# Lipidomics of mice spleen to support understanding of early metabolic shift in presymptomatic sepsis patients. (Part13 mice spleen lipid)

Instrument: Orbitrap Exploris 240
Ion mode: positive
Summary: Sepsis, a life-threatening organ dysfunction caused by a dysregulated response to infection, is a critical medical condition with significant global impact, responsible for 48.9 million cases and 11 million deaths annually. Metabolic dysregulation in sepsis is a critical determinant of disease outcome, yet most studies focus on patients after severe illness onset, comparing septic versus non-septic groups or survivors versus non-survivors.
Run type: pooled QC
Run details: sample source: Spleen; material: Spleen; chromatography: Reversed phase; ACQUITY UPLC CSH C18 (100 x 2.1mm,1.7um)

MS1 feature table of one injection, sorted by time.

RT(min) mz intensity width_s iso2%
6.53 239.095 5.0e5 12 -
6.54 655.195 4.3e6 7 47
6.54 704.147 2.4e6 6 -
6.54 203.086 2.2e6 7 -
6.54 769.140 2.2e6 8 -
6.54 359.029 1.2e6 7 -
6.54 672.240 8.7e5 21 -
6.54 400.985 8.0e5 7 -
6.54 418.995 7.8e5 6 -
6.54 360.363 7.5e5 39 -
6.54 792.124 6.1e5 8 -
6.54 747.219 5.9e5 8 -
6.55 758.276 5.2e6 8 -
6.55 833.588 4.3e6 12 -
6.55 475.003 4.1e6 6 -
6.55 612.164 2.6e6 8 44
6.55 476.004 2.1e6 6 -
6.55 489.056 5.5e5 6 -
6.56 726.141 3.8e6 10 -
6.56 716.229 1.9e6 10 57
6.56 477.001 1.3e6 7 -
6.56 771.140 1.3e6 8 -
6.57 770.141 1.6e6 8 -
6.57 791.121 9.8e5 8 -
6.57 712.168 6.0e5 10 -
6.58 775.550 5.5e5 10 -
6.59 764.521 5.2e6 12 -
6.59 970.258 3.0e6 6 -
6.59 570.548 2.9e6 5 -
6.59 742.562 2.0e6 5 -
6.59 834.592 1.5e6 14 -
6.59 792.577 1.2e6 5 -
6.59 972.255 1.0e6 6 -
6.59 738.507 7.9e5 10 -
6.60 759.588 7.3e6 5 12
6.60 816.591 4.0e6 8 18
6.60 798.527 1.7e6 5 -
6.61 882.601 4.5e6 6 20
6.61 369.352 4.1e6 10 -
6.61 730.538 2.2e6 8 14
6.61 812.545 7.4e5 6 85
6.61 762.178 5.5e5 16 -
6.61 842.590 5.3e5 6 -
6.63 790.537 3.9e6 5 15
6.63 794.570 2.7e6 8 23
6.63 706.539 1.0e6 6 -
6.63 718.537 6.9e5 5 -
6.63 371.241 6.5e5 7 -
6.64 858.600 1.2e6 7 -
6.64 893.302 8.1e5 9 60
6.64 766.531 7.9e5 12 -
6.64 882.283 5.9e5 10 -
6.65 716.558 1.2e6 7 -
6.65 972.164 1.0e6 6 105
6.65 824.543 6.4e5 7 -
6.65 659.490 6.2e5 9 -
6.66 762.507 2.6e6 6 -
6.66 371.265 2.6e6 4 -
6.66 904.591 1.4e6 7 -
6.66 780.554 9.2e5 9 -
6.66 714.507 5.4e5 8 -
6.67 766.574 5.4e6 6 10
6.67 986.216 2.4e6 7 90
6.67 892.300 1.2e6 9 -
6.68 722.549 1.7e6 5 -
6.69 1000.268 4.9e6 7 87
6.70 696.497 7.2e5 6 -
6.70 704.513 6.8e5 5 -
6.70 1062.214 6.8e5 13 -
6.71 1406.142 1.5e6 5 53
6.71 877.159 5.3e5 8 -
6.72 928.591 2.0e6 6 21
6.72 1056.329 5.6e5 7 99
6.73 741.528 1.5e6 8 18
6.73 787.527 9.0e5 9 -
6.76 878.243 1.3e6 6 60
6.76 894.192 1.2e6 6 48
6.76 580.192 8.9e5 6 29
6.77 864.230 3.7e6 6 -
6.77 865.231 3.3e6 6 45
6.77 520.225 3.3e6 6 28
6.77 892.256 2.0e6 6 74
6.77 801.162 1.9e6 7 -
6.77 802.162 1.6e6 6 42
6.77 893.191 1.3e6 6 -
6.78 640.231 7.3e6 6 42
6.78 841.153 1.1e6 5 70
6.78 857.129 9.8e5 6 75
6.79 844.526 6.6e5 6 23
6.80 828.551 2.8e6 8 23
6.80 740.522 1.8e6 8 -
6.82 628.194 1.7e6 83 -
6.82 770.570 9.0e5 10 -
6.82 790.576 6.8e5 8 -
6.83 910.218 4.6e6 17 -
6.83 917.148 1.3e6 12 91
6.84 941.229 5.3e6 13 -
6.84 933.126 1.8e6 10 78
6.85 968.259 5.1e6 13 77
6.85 772.528 1.9e6 7 17
